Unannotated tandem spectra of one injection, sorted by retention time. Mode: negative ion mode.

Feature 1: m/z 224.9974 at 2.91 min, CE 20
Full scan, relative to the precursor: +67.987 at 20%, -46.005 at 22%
```
106.1069 = 0.11
114.1097 = 0.18
115.9779 = 0.12
117.9186 = 0.38
129.9966 = 1.00
132.0806 = 0.16
184.9988 = 0.16
197.8793 = 0.28
211.1430 = 0.61
220.0606 = 0.12
```

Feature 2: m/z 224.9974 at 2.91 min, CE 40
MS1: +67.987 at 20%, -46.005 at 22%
```
127.8988 = 0.07
127.9229 = 0.38
130.1457 = 0.06
135.1288 = 1.00
140.9100 = 0.09
168.1367 = 0.06
183.8845 = 0.07
198.8905 = 0.60
210.9659 = 0.06
219.0881 = 0.93
```

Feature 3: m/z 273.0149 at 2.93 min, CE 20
```
104.0819 = 0.11
129.9635 = 0.10
142.9937 = 0.24
148.8731 = 0.07
169.0044 = 1.00
193.0074 = 0.46
199.9879 = 0.05
204.9697 = 0.39
219.1641 = 0.05
254.0347 = 0.05
```

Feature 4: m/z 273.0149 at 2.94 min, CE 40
```
116.9956 = 1.00
117.0312 = 0.03
117.0450 = 0.03
134.0538 = 0.06
144.0222 = 0.03
184.9279 = 0.03
214.1186 = 0.04
232.8885 = 0.06
263.8924 = 0.04
```

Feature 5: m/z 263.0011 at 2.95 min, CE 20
```
145.0965 = 0.10
146.9875 = 0.74
155.8246 = 0.08
166.9895 = 0.95
183.2251 = 0.14
193.0100 = 1.00
202.9896 = 0.27
214.9858 = 0.42
222.9947 = 0.26
249.9837 = 0.10
```

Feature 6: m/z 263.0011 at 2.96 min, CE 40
```
128.9943 = 1.00
135.9918 = 0.60
140.1770 = 0.08
143.1848 = 0.07
152.9938 = 0.55
200.9164 = 0.06
202.9886 = 0.33
209.9773 = 0.08
218.1770 = 0.07
254.1456 = 0.07
```

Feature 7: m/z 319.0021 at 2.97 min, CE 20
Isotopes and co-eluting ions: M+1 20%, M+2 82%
```
128.9943 = 1.00
134.9691 = 0.05
170.9810 = 0.47
192.0203 = 0.07
200.7975 = 0.64
205.0893 = 0.86
205.1438 = 0.06
253.9405 = 0.06
280.1585 = 0.07
312.3655 = 0.05
```

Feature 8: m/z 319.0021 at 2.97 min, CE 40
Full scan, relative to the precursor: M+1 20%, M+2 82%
```
116.9951 = 1.00
168.9868 = 0.69
174.8474 = 0.08
194.9904 = 0.53
220.8401 = 0.09
223.8677 = 0.11
240.7262 = 0.08
290.8972 = 0.10
294.2690 = 0.08
305.2905 = 0.08
```

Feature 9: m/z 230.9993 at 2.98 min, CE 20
```
103.0458 = 0.08
116.9926 = 0.81
126.1239 = 0.14
140.9917 = 0.93
160.9645 = 0.41
174.8106 = 0.08
176.0124 = 0.08
184.9910 = 0.62
190.9876 = 0.85
210.9962 = 1.00
```

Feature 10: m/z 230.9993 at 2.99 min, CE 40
```
109.0929 = 0.07
111.1396 = 0.07
140.9951 = 1.00
147.8103 = 0.06
156.8853 = 0.06
163.1432 = 0.06
170.9753 = 0.06
191.7940 = 0.05
198.7802 = 0.14
226.0421 = 0.07
```

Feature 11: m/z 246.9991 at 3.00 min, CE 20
```
123.0045 = 0.33
149.8674 = 0.10
159.0040 = 0.52
161.9424 = 0.28
163.9213 = 0.16
178.9958 = 0.23
182.9902 = 0.49
198.9959 = 0.31
206.9854 = 0.79
246.9983 = 1.00
```

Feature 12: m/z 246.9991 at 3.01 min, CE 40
```
113.0170 = 0.75
122.0459 = 0.21
140.9963 = 1.00
150.8821 = 0.33
158.8466 = 0.23
159.0746 = 0.73
198.0456 = 0.31
198.8439 = 0.35
217.1768 = 0.24
219.0303 = 0.28
```

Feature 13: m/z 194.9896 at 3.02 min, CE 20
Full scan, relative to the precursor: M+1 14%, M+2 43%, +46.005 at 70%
```
123.0698 = 0.76
132.1086 = 0.58
139.1368 = 0.93
160.9174 = 0.79
162.9479 = 0.83
170.0173 = 0.99
170.1851 = 0.64
181.2117 = 0.41
182.9475 = 1.00
189.2027 = 0.41
```

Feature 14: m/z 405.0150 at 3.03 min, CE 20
```
148.9931 = 0.93
195.8841 = 0.09
234.0103 = 1.00
240.9882 = 0.78
260.9889 = 0.23
261.0762 = 0.19
326.1870 = 0.08
327.0470 = 0.14
349.1576 = 0.15
381.9470 = 0.07
```

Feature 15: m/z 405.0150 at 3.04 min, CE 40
```
190.1707 = 0.76
194.9883 = 1.00
208.9978 = 0.31
219.9996 = 0.43
233.7754 = 0.11
240.9958 = 0.61
252.9885 = 0.24
260.9897 = 0.97
267.8038 = 0.11
329.1488 = 0.17
```

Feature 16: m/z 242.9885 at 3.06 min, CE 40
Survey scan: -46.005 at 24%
```
104.0824 = 0.23
105.9923 = 0.21
142.9686 = 0.18
152.8917 = 0.25
153.0336 = 0.25
167.8754 = 0.25
171.7919 = 1.00
186.8096 = 0.28
192.2377 = 0.26
209.0061 = 0.21
```

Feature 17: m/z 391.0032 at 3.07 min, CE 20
```
151.8191 = 0.35
156.1111 = 0.19
179.0076 = 1.00
196.9816 = 0.94
197.7963 = 0.35
205.0188 = 0.61
216.9828 = 0.22
236.0578 = 0.31
266.9814 = 0.76
335.1223 = 0.23
```

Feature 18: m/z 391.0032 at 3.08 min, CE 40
```
116.9929 = 0.34
155.0116 = 0.82
173.0791 = 0.57
184.0778 = 0.19
216.9876 = 0.58
222.9913 = 0.48
249.1180 = 1.00
296.3302 = 0.12
326.6565 = 0.71
382.0021 = 0.68
```

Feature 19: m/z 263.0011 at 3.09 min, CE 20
```
119.0146 = 0.66
139.1450 = 0.14
156.9893 = 1.00
182.9827 = 0.40
190.9234 = 0.17
192.1986 = 0.18
213.1531 = 0.14
222.8968 = 0.26
242.2768 = 0.20
242.9840 = 0.30
```

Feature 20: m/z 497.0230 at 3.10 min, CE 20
```
101.0617 = 0.55
250.9755 = 0.79
291.9862 = 0.67
302.9814 = 1.00
307.0224 = 0.53
345.0084 = 0.53
350.9896 = 0.81
353.0360 = 0.78
355.0034 = 0.87
393.0078 = 0.70
```

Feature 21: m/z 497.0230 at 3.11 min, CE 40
```
130.9896 = 1.00
152.9961 = 0.98
177.1258 = 0.19
204.9851 = 0.44
262.9919 = 0.90
266.9924 = 0.77
282.9990 = 0.49
293.0005 = 0.65
312.9901 = 0.40
444.8505 = 0.33
```

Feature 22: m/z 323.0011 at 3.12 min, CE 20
```
123.9507 = 0.16
190.9186 = 0.12
195.0043 = 0.52
195.0341 = 0.35
199.0004 = 0.72
216.9875 = 1.00
262.9670 = 0.89
262.9857 = 0.14
274.7268 = 0.22
277.7156 = 0.42
```

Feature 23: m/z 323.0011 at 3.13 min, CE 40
```
117.9987 = 1.00
128.9912 = 0.74
132.0047 = 0.21
201.0217 = 0.16
210.9609 = 0.27
216.9770 = 0.21
222.9583 = 0.16
243.8487 = 0.21
269.9940 = 0.88
270.0150 = 0.34
```

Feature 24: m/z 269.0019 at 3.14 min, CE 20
```
108.9900 = 0.41
116.9955 = 0.70
123.0435 = 0.45
130.0789 = 0.16
166.9949 = 0.58
186.2114 = 0.06
192.1841 = 0.06
201.0956 = 0.18
220.9985 = 1.00
228.9864 = 0.37
```

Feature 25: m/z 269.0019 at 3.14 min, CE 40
```
116.9158 = 0.44
170.8298 = 0.40
171.1116 = 0.76
195.1840 = 0.48
201.8359 = 0.72
204.2284 = 1.00
207.2356 = 0.60
233.7435 = 0.60
237.1791 = 0.40
255.1220 = 0.79
```

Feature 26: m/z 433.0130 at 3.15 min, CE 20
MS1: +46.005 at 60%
```
104.9960 = 0.22
229.1679 = 0.20
240.9958 = 0.58
264.9805 = 0.32
298.9963 = 1.00
308.9943 = 0.25
328.9855 = 0.39
343.0005 = 0.49
384.9773 = 0.24
406.0652 = 0.97
```

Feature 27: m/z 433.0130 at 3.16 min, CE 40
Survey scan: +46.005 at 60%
```
125.0585 = 1.00
197.0222 = 0.60
211.0939 = 0.45
228.0015 = 0.24
229.0142 = 0.61
231.9985 = 0.30
238.9899 = 0.30
241.2145 = 0.24
245.2859 = 0.95
281.0261 = 0.37
```

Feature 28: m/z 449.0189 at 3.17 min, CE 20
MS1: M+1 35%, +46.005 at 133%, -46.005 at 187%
```
113.0578 = 0.57
164.9960 = 1.00
198.9855 = 0.63
256.9817 = 0.90
264.9877 = 0.28
276.9906 = 0.27
290.1641 = 0.48
304.9812 = 0.59
415.2513 = 0.45
431.2621 = 0.40
```

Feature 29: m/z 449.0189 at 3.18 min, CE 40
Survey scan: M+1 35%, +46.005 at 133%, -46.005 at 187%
```
149.0228 = 0.39
198.9943 = 0.42
208.9809 = 0.95
226.9974 = 1.00
234.9966 = 0.71
256.9806 = 0.54
260.9961 = 0.62
278.9793 = 0.45
284.9641 = 0.44
304.9838 = 0.35
```

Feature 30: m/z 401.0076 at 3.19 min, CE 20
```
142.9898 = 0.38
199.0986 = 0.63
232.9833 = 0.54
250.9879 = 0.37
276.9911 = 0.97
284.9057 = 1.00
332.9845 = 0.55
337.0511 = 0.34
340.9763 = 0.35
382.9935 = 0.33
```

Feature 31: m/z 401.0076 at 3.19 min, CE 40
```
144.0011 = 0.28
184.9994 = 0.98
186.9816 = 0.35
189.9917 = 1.00
204.9850 = 0.56
217.0036 = 0.75
226.9930 = 0.56
252.9902 = 0.86
266.9685 = 0.86
270.9993 = 0.44
```

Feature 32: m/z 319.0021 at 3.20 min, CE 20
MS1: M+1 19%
```
103.9395 = 0.17
103.9584 = 0.18
154.9968 = 0.32
176.9962 = 0.47
191.9625 = 0.17
222.9808 = 0.29
239.0088 = 0.38
250.9913 = 0.37
278.9839 = 1.00
298.9995 = 0.60
```

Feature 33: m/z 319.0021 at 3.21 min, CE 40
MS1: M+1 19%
```
116.9951 = 0.77
117.0174 = 0.09
130.8805 = 1.00
165.8776 = 0.75
202.9925 = 0.88
214.9922 = 0.33
220.9810 = 0.35
261.0474 = 0.09
273.1487 = 0.30
278.9836 = 0.46
```

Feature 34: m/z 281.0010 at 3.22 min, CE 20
```
125.8741 = 0.06
144.0014 = 0.12
174.9807 = 0.07
194.9849 = 0.40
204.9858 = 0.38
205.9618 = 0.34
220.9956 = 0.23
240.9885 = 1.00
241.0183 = 0.11
256.7647 = 0.22
```

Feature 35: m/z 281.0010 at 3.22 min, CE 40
```
106.9922 = 1.00
107.0328 = 0.09
113.0611 = 0.09
116.9958 = 0.36
117.0106 = 0.07
118.9357 = 0.10
164.9961 = 0.67
220.2515 = 0.12
244.8887 = 0.07
265.0741 = 0.13
```

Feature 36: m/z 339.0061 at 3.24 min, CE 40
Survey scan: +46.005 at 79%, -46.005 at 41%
```
103.9800 = 0.11
116.9955 = 1.00
147.0012 = 0.51
180.9974 = 0.19
194.9852 = 0.74
214.9909 = 0.53
222.9967 = 0.54
269.2414 = 0.12
286.7905 = 0.05
336.2793 = 0.06
```

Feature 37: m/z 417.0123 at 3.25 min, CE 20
```
151.0404 = 1.00
201.0193 = 0.97
216.9870 = 0.81
229.0083 = 0.90
233.0052 = 0.84
248.9987 = 0.85
264.9909 = 0.93
293.2089 = 0.79
309.0866 = 0.95
328.9758 = 0.87
```

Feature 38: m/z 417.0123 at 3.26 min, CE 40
```
154.9920 = 0.98
185.0002 = 0.56
202.9908 = 0.53
219.1901 = 0.33
228.9855 = 1.00
240.9836 = 0.41
276.9982 = 0.38
278.9921 = 0.40
290.9843 = 0.78
307.6950 = 0.25
```

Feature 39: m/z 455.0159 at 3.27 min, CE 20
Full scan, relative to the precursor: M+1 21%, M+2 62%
```
149.1761 = 0.72
178.9918 = 0.71
193.1584 = 0.88
238.9824 = 0.55
271.0576 = 0.62
290.9866 = 0.55
310.9883 = 1.00
316.9801 = 0.56
348.9886 = 0.71
434.9999 = 0.90
```

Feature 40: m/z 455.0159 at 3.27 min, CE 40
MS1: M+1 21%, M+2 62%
```
113.0039 = 0.26
127.0005 = 0.46
133.0094 = 0.31
187.0712 = 0.32
216.0025 = 0.32
222.9870 = 0.24
231.0281 = 0.48
240.9899 = 0.24
252.9885 = 0.42
290.9879 = 1.00
```

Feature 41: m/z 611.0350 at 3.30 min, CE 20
```
116.0793 = 0.56
277.1887 = 0.50
279.0016 = 0.47
303.0213 = 0.49
368.9883 = 0.72
387.0200 = 1.00
406.9914 = 0.72
457.0253 = 0.50
486.9701 = 0.56
486.9951 = 0.69
```

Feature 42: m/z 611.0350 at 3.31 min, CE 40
```
136.9986 = 0.50
152.9982 = 0.52
186.9998 = 0.66
240.9913 = 0.63
290.9814 = 1.00
314.9832 = 0.56
328.0170 = 0.68
348.9768 = 0.52
367.0068 = 0.57
378.9821 = 0.52
```

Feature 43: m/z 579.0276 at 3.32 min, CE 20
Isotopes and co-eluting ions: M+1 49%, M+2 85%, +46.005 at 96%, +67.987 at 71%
```
248.9869 = 0.69
289.0099 = 0.61
322.9990 = 0.76
324.9900 = 0.67
335.0136 = 0.94
352.9952 = 0.62
394.9804 = 0.54
395.9193 = 0.67
413.0022 = 0.96
414.9957 = 1.00
```

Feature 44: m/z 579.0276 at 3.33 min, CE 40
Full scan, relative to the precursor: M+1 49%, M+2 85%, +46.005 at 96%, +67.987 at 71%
```
140.9933 = 0.66
264.9853 = 0.57
291.0034 = 0.44
294.9986 = 0.44
296.9897 = 0.59
298.3480 = 0.39
326.9868 = 0.66
374.9860 = 1.00
415.0412 = 0.38
526.2812 = 0.81
```

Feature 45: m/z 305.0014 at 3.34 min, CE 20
```
116.9810 = 0.48
128.0089 = 0.27
128.9957 = 0.59
158.8423 = 0.13
181.0061 = 0.25
198.9975 = 1.00
206.9887 = 0.25
216.9872 = 0.14
264.9901 = 0.93
287.2500 = 0.15
```

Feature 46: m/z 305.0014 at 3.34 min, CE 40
```
131.9168 = 0.29
137.0572 = 0.10
142.9395 = 0.11
152.9952 = 1.00
184.9090 = 0.09
213.9138 = 0.61
216.9810 = 0.54
224.0054 = 0.64
256.1003 = 0.11
271.7783 = 0.09
```

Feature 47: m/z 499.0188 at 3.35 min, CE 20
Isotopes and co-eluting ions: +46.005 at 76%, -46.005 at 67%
```
193.0085 = 0.76
253.0051 = 0.69
266.0207 = 0.90
279.0078 = 0.67
310.9857 = 0.52
334.9988 = 1.00
353.0037 = 0.52
354.0005 = 0.55
354.9967 = 0.87
356.9979 = 0.73
```

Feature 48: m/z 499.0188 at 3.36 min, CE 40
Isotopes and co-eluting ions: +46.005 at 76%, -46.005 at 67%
```
223.0102 = 0.31
226.9944 = 0.58
284.9762 = 0.85
284.9955 = 1.00
302.9790 = 0.94
306.9807 = 0.61
308.9958 = 0.76
314.9789 = 0.51
334.9891 = 0.54
367.9861 = 0.58
```

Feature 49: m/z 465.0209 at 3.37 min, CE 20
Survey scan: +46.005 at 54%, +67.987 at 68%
```
225.0246 = 0.90
243.0026 = 0.82
248.9756 = 0.52
284.9932 = 0.67
294.9816 = 0.69
315.9796 = 0.88
320.9965 = 1.00
341.0008 = 0.65
345.1106 = 0.59
384.9903 = 0.58
```

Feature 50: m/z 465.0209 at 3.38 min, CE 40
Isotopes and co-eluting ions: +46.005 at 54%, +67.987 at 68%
```
189.0022 = 0.31
207.0030 = 0.50
209.0094 = 1.00
210.9954 = 0.94
224.9967 = 0.51
228.9796 = 0.54
252.9897 = 0.66
276.9844 = 0.84
308.8178 = 0.25
364.9833 = 0.54
```

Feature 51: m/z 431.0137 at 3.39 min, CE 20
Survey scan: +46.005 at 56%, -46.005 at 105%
```
159.0654 = 0.48
165.9733 = 0.50
240.9858 = 0.37
264.9840 = 0.59
266.9843 = 1.00
274.9874 = 0.34
283.0171 = 0.58
286.9892 = 0.44
302.9780 = 0.55
348.0188 = 0.40
```

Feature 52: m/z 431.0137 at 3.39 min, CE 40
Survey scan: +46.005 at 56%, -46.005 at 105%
```
204.0005 = 0.57
210.9340 = 0.44
214.9945 = 0.55
256.9802 = 0.29
260.0105 = 1.00
290.9995 = 0.50
306.9825 = 0.56
329.9338 = 0.14
330.9711 = 0.68
390.9892 = 0.94
```

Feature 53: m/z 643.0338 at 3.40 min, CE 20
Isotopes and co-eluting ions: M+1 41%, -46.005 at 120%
```
112.9822 = 0.85
139.0064 = 1.00
370.9933 = 0.98
375.9928 = 0.99
394.9876 = 0.80
438.9534 = 0.76
438.9952 = 0.91
440.9798 = 0.80
478.9644 = 0.88
605.0319 = 0.97
```

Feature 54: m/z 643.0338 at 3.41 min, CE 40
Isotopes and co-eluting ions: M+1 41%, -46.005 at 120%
```
216.9885 = 1.00
241.0069 = 0.58
281.0295 = 0.64
309.0124 = 0.81
352.9946 = 0.56
364.9831 = 0.61
384.9912 = 0.61
405.0280 = 0.86
438.9998 = 0.56
452.9830 = 0.99
```

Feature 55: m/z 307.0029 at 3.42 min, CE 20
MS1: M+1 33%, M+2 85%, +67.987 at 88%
```
132.9893 = 0.33
170.9778 = 0.88
199.1716 = 0.78
237.1684 = 0.25
247.0016 = 0.86
255.1110 = 0.39
266.9886 = 1.00
267.3262 = 0.19
281.7436 = 0.22
289.8815 = 0.34
```

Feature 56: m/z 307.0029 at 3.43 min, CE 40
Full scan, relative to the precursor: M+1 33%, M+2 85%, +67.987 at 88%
```
102.9971 = 0.93
140.9988 = 0.71
141.0255 = 0.12
152.8719 = 0.12
153.1024 = 0.08
199.0005 = 0.45
218.8605 = 0.08
226.9944 = 1.00
243.1759 = 0.09
284.7277 = 0.12
```

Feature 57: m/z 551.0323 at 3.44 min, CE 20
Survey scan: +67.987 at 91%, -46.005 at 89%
```
112.9843 = 0.94
184.1345 = 0.65
190.9959 = 0.65
205.0095 = 0.62
243.0220 = 0.59
323.0872 = 0.77
354.9799 = 0.60
366.9929 = 0.92
383.0169 = 0.62
387.0063 = 1.00
```

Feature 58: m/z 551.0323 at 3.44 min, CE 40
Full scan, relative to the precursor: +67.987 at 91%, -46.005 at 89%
```
158.9871 = 0.74
232.9852 = 0.40
278.9886 = 0.41
303.9911 = 0.70
334.9988 = 0.90
342.9824 = 1.00
368.9796 = 0.42
370.9784 = 0.48
426.9836 = 0.89
512.9783 = 0.40
```

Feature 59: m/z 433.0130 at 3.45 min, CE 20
```
129.0120 = 0.51
142.9901 = 0.67
164.9973 = 0.55
254.9852 = 0.67
255.0291 = 0.93
280.9983 = 1.00
288.9904 = 0.53
309.0304 = 0.60
318.3490 = 0.66
330.0054 = 0.51
```

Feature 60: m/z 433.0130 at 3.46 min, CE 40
```
116.9981 = 0.58
154.9657 = 0.69
177.0534 = 1.00
180.9872 = 0.37
191.0108 = 0.46
240.9850 = 0.83
260.9995 = 0.39
267.0080 = 0.98
288.9940 = 0.87
290.2393 = 0.34
```

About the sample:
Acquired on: Agilent 6560 Ion Mobility
Method: negative mode, DDA, reversed phase lipidomics
Run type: pooled QC
This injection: chromatography: Reversed phase; Thermo Hypersil GOLD aQ (100 x 2.1mm,1.9um); material: Kidney
Title: Hypertonic stress promotes intracellular lipid accumulation via glutamine anaplerosis
Accession: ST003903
